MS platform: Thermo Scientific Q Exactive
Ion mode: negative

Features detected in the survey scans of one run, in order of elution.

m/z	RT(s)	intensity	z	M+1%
141.070	767	1.7e5	-	-
231.024	767	5.6e5	1	7
146.102	767	4.9e5	-	-
123.946	767	2.0e5	-	-
145.977	767	1.8e5	-	-
133.063	767	1.7e5	-	-
404.057	767	3.5e5	2	31
337.063	767	3.2e5	1	13
126.905	768	3.6e5	-	-
146.908	768	1.9e5	-	-
132.965	768	1.9e5	-	-
168.028	768	1.3e6	1	6
403.556	768	1.3e6	1	9
315.081	768	6.0e5	1	11
288.120	769	1.2e6	-	-
228.049	769	6.5e5	1	9
245.971	769	3.5e5	-	-
808.119	769	1.9e5	1	35
183.971	769	1.7e5	-	-
244.014	769	1.7e5	-	-
96.970	769	1.3e6	-	-
98.967	769	4.7e5	-	-
132.868	769	1.3e6	-	-
134.865	769	8.6e5	-	-
136.863	769	3.6e5	-	-
88.040	769	3.5e5	-	-
209.042	769	3.0e5	-	-
147.043	770	1.8e5	-	-
141.069	770	1.6e5	-	-
289.124	770	1.6e5	-	-
261.987	770	1.6e5	-	-
145.979	770	1.8e5	-	-
196.054	770	1.7e5	-	-
223.798	771	9.7e5	1	16
221.801	771	6.6e5	-	-
173.057	772	4.2e5	-	-
216.830	772	9.2e5	-	-
328.059	772	3.5e5	1	13
245.845	772	1.6e5	-	-
164.039	772	9.9e5	-	-
123.858	772	2.8e5	-	-
125.854	772	2.1e5	-	-
140.963	772	1.8e5	-	-
215.838	773	4.4e5	-	-
336.051	773	2.3e5	-	-
247.843	773	1.6e5	-	-
124.905	774	2.3e5	-	-
238.878	774	2.1e5	-	-
219.563	774	1.1e6	2	19
123.947	774	2.8e5	-	-
133.064	774	2.7e5	-	-
236.879	774	2.4e5	-	-
278.001	774	2.1e5	-	-
125.945	774	2.1e5	-	-
440.133	774	6.8e5	1	20
203.869	774	5.2e5	-	-
205.867	774	4.3e5	-	-
235.954	774	2.9e5	-	-
328.080	774	2.0e5	-	-
164.039	775	9.0e5	-	-
191.056	775	2.0e5	-	-
217.836	775	2.0e5	-	-
101.024	775	5.1e5	-	-
148.033	775	3.2e5	-	-
370.127	776	4.7e5	-	-
141.071	776	1.8e5	-	-
217.072	776	3.9e5	-	-
135.019	776	2.2e5	-	-
115.004	777	1.1e6	-	-
203.056	777	9.6e5	1	9
367.057	777	8.5e5	1	9
563.124	777	4.5e5	1	23
74.025	777	3.3e5	-	-
126.905	777	3.1e5	-	-
103.040	777	2.4e5	-	-
245.067	777	2.3e5	-	-
279.035	777	1.8e5	-	-
118.010	777	1.8e5	-	-
236.988	777	1.1e6	-	-
219.051	777	3.2e5	-	-
103.957	777	2.7e5	-	-
201.041	777	1.6e5	-	-
305.045	778	3.7e5	-	-
235.992	778	2.7e5	-	-
96.931	778	1.8e5	-	-
314.966	778	2.6e5	-	-
325.035	778	2.3e5	-	-
138.971	778	1.9e5	-	-
223.025	778	1.6e5	-	-
96.929	778	7.1e5	-	-
260.058	778	5.0e5	-	-
404.044	778	3.5e5	-	-
337.035	778	2.7e5	-	-
303.036	778	2.0e5	2	38
302.534	779	1.1e6	1	7
225.004	779	8.0e5	-	-
628.057	779	2.3e5	1	24
143.916	779	1.9e5	-	-
270.926	779	1.7e5	-	-
241.994	779	4.1e5	-	-
99.926	779	2.7e5	-	-
404.023	779	2.6e5	-	-
132.966	779	2.4e5	-	-
118.942	780	5.9e5	-	-
252.915	780	4.8e5	-	-
403.032	780	3.7e5	-	-
259.840	780	3.2e5	-	-
293.019	780	2.1e5	-	-
123.859	780	2.0e5	-	-
125.856	780	1.5e5	-	-
196.885	780	9.4e5	-	-
174.937	780	8.0e5	-	-
196.923	780	7.3e5	-	-
97.959	780	5.8e5	-	-
178.963	780	4.7e5	-	-
118.011	780	2.2e5	-	-
133.064	780	2.0e5	-	-
140.965	780	1.7e5	-	-
144.078	780	8.1e5	-	-
216.909	780	7.9e5	-	-
88.988	780	7.0e5	-	-
118.092	780	2.3e5	-	-
294.013	780	1.7e5	-	-
387.036	780	1.6e5	-	-
160.062	782	1.3e6	1	6
535.037	782	3.1e5	-	-
209.009	782	2.4e5	-	-
141.070	782	1.9e5	-	-
129.019	784	1.3e6	1	6
189.041	784	8.4e5	1	6
87.009	784	7.8e5	-	-
85.029	784	4.7e5	-	-
111.009	784	4.1e5	-	-
235.992	784	2.3e5	-	-
165.019	784	2.3e5	-	-
135.895	785	8.1e5	-	-
353.078	785	7.6e5	-	-
200.054	785	4.2e5	-	-
419.055	785	3.5e5	-	-
132.900	785	3.3e5	-	-
272.089	785	2.7e5	-	-
137.892	785	2.7e5	-	-
390.056	785	2.4e5	-	-
98.967	785	1.9e5	-	-
161.914	785	1.7e5	-	-
613.141	787	8.9e5	1	30
157.014	787	3.7e5	-	-
247.094	787	3.0e5	-	-
343.070	787	2.9e5	-	-
566.124	787	2.5e5	-	-
72.009	787	2.2e5	-	-
118.010	787	2.2e5	-	-
132.965	787	1.9e5	-	-
123.858	787	1.8e5	-	-
587.030	789	3.5e5	1	16
291.084	789	3.1e5	-	-
571.069	789	2.7e5	-	-
145.117	789	2.6e5	-	-
144.067	789	2.4e5	-	-
189.052	789	2.4e5	-	-
382.551	789	1.7e5	-	-
127.051	790	7.8e5	1	6
329.031	790	7.5e5	-	-
252.486	790	4.8e5	-	-
432.559	790	4.7e5	2	33
505.979	790	4.2e5	-	-
115.921	790	3.8e5	-	-
195.906	790	2.8e5	-	-
167.044	790	2.4e5	-	-
320.056	790	2.4e5	-	-
447.091	790	1.9e5	-	-
146.059	790	1.6e5	-	-
227.065	792	4.3e5	-	-
208.058	792	2.2e5	-	-
118.091	792	2.0e5	-	-
236.953	794	4.7e5	-	-
126.905	794	3.7e5	-	-
145.006	794	1.9e5	-	-
378.098	794	1.9e5	-	-
343.092	794	1.8e5	-	-
156.028	794	1.6e5	-	-
261.073	794	1.6e5	-	-
346.056	795	1.4e6	1	10
146.966	795	8.1e5	-	-
278.001	795	3.1e5	-	-
610.114	795	2.3e5	1	23
248.072	795	2.1e5	-	-
140.963	795	1.9e5	-	-
235.954	797	4.2e5	-	-
174.016	799	2.6e5	-	-
290.100	799	1.9e5	-	-
261.062	799	1.8e5	-	-
140.965	799	1.8e5	-	-
289.010	801	9.5e5	-	-
323.029	801	4.8e5	1	11
296.052	801	4.3e5	-	-
313.974	801	2.4e5	-	-
78.959	801	2.0e5	-	-
236.031	801	1.8e5	-	-
601.009	801	1.8e5	-	-
289.512	801	1.6e5	-	-
333.060	802	6.2e5	1	14
205.035	802	4.3e5	-	-
535.085	802	3.6e5	2	37
214.147	802	1.9e5	-	-
213.949	802	1.9e5	-	-
186.038	802	1.8e5	-	-
171.006	804	8.6e5	1	5
318.096	804	6.4e5	1	11
540.054	804	4.4e5	1	24
110.985	804	2.2e5	-	-
163.025	804	2.2e5	-	-
149.009	805	2.4e5	-	-
162.893	805	1.8e5	-	-
244.113	805	1.6e5	-	-
174.088	807	1.3e6	1	7
131.083	807	8.0e5	-	-
187.109	807	1.9e5	-	-
166.015	809	1.4e6	1	7
275.125	809	8.2e5	1	12
122.025	809	6.3e5	-	-
117.929	809	2.9e5	-	-
287.100	809	2.6e5	-	-
445.054	809	1.7e5	-	-
275.078	809	1.6e5	-	-
273.002	811	9.3e5	1	7
742.069	811	8.2e5	1	29
335.025	811	8.1e5	2	22
639.106	811	8.0e5	2	64
158.939	811	7.2e5	-	-
668.564	811	6.5e5	-	-
667.566	811	6.3e5	-	-
689.048	811	6.0e5	1	24
633.128	811	2.8e5	-	-
344.020	811	2.7e5	-	-
247.971	811	2.3e5	-	-
641.104	811	2.1e5	-	-
306.068	811	1.6e5	-	-
336.025	811	1.6e5	-	-
132.030	812	9.1e5	1	6
481.001	812	8.9e5	1	16
586.527	812	2.5e5	1	61
425.081	814	9.3e5	1	17
147.947	814	9.3e5	1	4
174.992	814	8.3e5	-	-
541.022	814	5.4e5	1	19
201.026	814	4.2e5	-	-
132.982	814	3.0e5	-	-
131.046	814	2.5e5	-	-
402.995	814	2.0e5	-	-
362.051	814	2.0e5	-	-
265.043	816	7.1e5	-	-
259.023	816	6.7e5	1	8
262.033	816	2.3e5	-	-
252.491	816	2.3e5	-	-
527.971	816	1.8e5	-	-
96.939	817	1.2e6	-	-
214.833	817	9.0e5	-	-
212.835	817	7.9e5	-	-
111.009	817	6.8e5	-	-
215.838	817	3.3e5	-	-
216.830	817	3.3e5	-	-
765.042	817	3.0e5	1	24
274.873	817	2.2e5	-	-
105.955	817	1.5e5	-	-
184.002	817	1.5e5	-	-
97.007	819	6.9e5	-	-
194.901	819	4.4e5	-	-
198.893	819	2.4e5	-	-
184.986	819	1.8e5	-	-
578.978	819	1.6e5	-	-
197.895	821	9.6e5	-	-
277.033	821	7.9e5	1	10
178.884	821	4.5e5	-	-
482.962	821	4.4e5	1	14
154.943	821	2.1e5	-	-
78.981	822	4.4e5	-	-
195.035	822	3.9e5	-	-
254.959	822	3.8e5	-	-
128.939	822	1.8e5	-	-
78.932	822	1.6e5	-	-
177.012	822	1.5e5	-	-
194.937	824	1.3e6	-	-
96.932	824	9.7e5	-	-
78.936	824	5.4e5	-	-
603.966	824	5.4e5	1	14
203.869	824	4.5e5	-	-
88.988	824	2.7e5	-	-
98.956	824	2.3e5	-	-
404.054	824	2.2e5	-	-
202.012	824	2.1e5	-	-
217.836	824	1.7e5	-	-
608.837	824	1.6e5	-	-
523.999	824	1.6e5	-	-
116.072	826	1.1e6	-	-
158.925	826	1.1e6	-	-
412.883	826	9.4e5	-	-
132.946	826	9.4e5	-	-
488.878	826	7.8e5	-	-
198.918	826	5.3e5	-	-
512.823	826	5.3e5	-	-
198.983	826	4.8e5	-	-
586.855	826	4.1e5	-	-
334.880	826	4.0e5	-	-
414.846	826	3.2e5	-	-
510.859	826	3.1e5	-	-
134.943	826	2.9e5	-	-
610.801	826	2.6e5	-	-
278.950	826	2.4e5	-	-
140.977	826	1.9e5	-	-
236.903	826	1.6e5	-	-
75.009	827	9.3e5	-	-
159.965	827	7.6e5	-	-
117.019	827	6.3e5	-	-
78.937	827	5.5e5	-	-
78.981	827	4.4e5	-	-
451.127	827	4.3e5	-	-
205.867	827	3.4e5	-	-
96.896	827	2.3e5	-	-
294.872	827	2.3e5	-	-
549.103	827	1.5e5	-	-
353.150	829	3.2e5	-	-
145.051	829	1.7e5	-	-
96.933	831	1.1e6	-	-
413.171	831	4.8e5	-	-
106.041	831	3.4e5	-	-
99.009	831	1.5e5	-	-
175.947	833	1.7e5	-	-
127.897	834	1.3e6	-	-
296.983	834	1.7e5	-	-
97.007	836	7.3e5	-	-
239.017	836	5.7e5	-	-
140.012	841	6.0e5	-	-
119.017	843	1.4e6	-	-
423.030	843	2.7e5	-	-
96.940	846	1.2e6	-	-
352.891	846	1.5e5	-	-
97.000	848	1.3e6	-	-
126.905	850	4.9e5	-	-
74.025	855	7.4e5	-	-
97.000	856	1.1e6	-	-
76.970	856	2.7e5	-	-
154.943	858	1.9e5	-	-
475.990	860	2.1e5	-	-
378.013	862	4.8e5	-	-
218.036	863	2.1e5	-	-
96.933	865	3.1e5	-	-
76.970	865	3.1e5	-	-
73.029	866	3.8e5	-	-
324.083	866	1.6e5	-	-
122.985	868	2.7e5	-	-
182.059	870	2.8e5	-	-
425.147	870	1.7e5	-	-
98.967	870	1.6e5	-	-
97.001	872	7.5e5	-	-
244.059	873	5.7e5	-	-
95.980	873	3.6e5	-	-
242.201	873	1.6e5	-	-
337.002	875	4.7e5	1	12
176.984	877	1.6e5	-	-
74.025	880	5.3e5	-	-
97.000	882	6.7e5	-	-
96.939	885	6.4e5	-	-
96.999	887	4.0e5	-	-
97.007	887	2.3e5	-	-
126.905	889	5.1e5	-	-
96.933	890	2.4e5	-	-
106.041	892	3.5e5	-	-
73.029	897	4.1e5	-	-
120.035	897	3.3e5	-	-
126.905	900	5.2e5	-	-
76.970	900	2.9e5	-	-
97.000	901	5.7e5	-	-
74.025	902	4.4e5	-	-
97.000	903	5.5e5	-	-
96.939	903	5.6e5	-	-
96.939	904	4.2e5	-	-
112.986	904	7.6e5	-	-
126.905	905	5.7e5	-	-
96.934	905	1.9e5	-	-
96.933	906	2.0e5	-	-
96.999	907	1.9e5	-	-
97.006	907	1.7e5	-	-
97.000	908	5.3e5	-	-
96.938	908	2.1e5	-	-
157.123	909	3.3e5	-	-
96.940	909	4.8e5	-	-
96.939	910	5.1e5	-	-
96.939	913	5.2e5	-	-
97.006	913	1.9e5	-	-
97.007	915	1.7e5	-	-
96.933	915	1.9e5	-	-
76.970	916	3.4e5	-	-
97.000	916	4.8e5	-	-
96.939	917	5.0e5	-	-
97.001	919	4.4e5	-	-
126.905	919	6.3e5	-	-
272.884	919	3.1e5	-	-
96.961	919	1.0e6	-	-
97.006	921	1.8e5	-	-
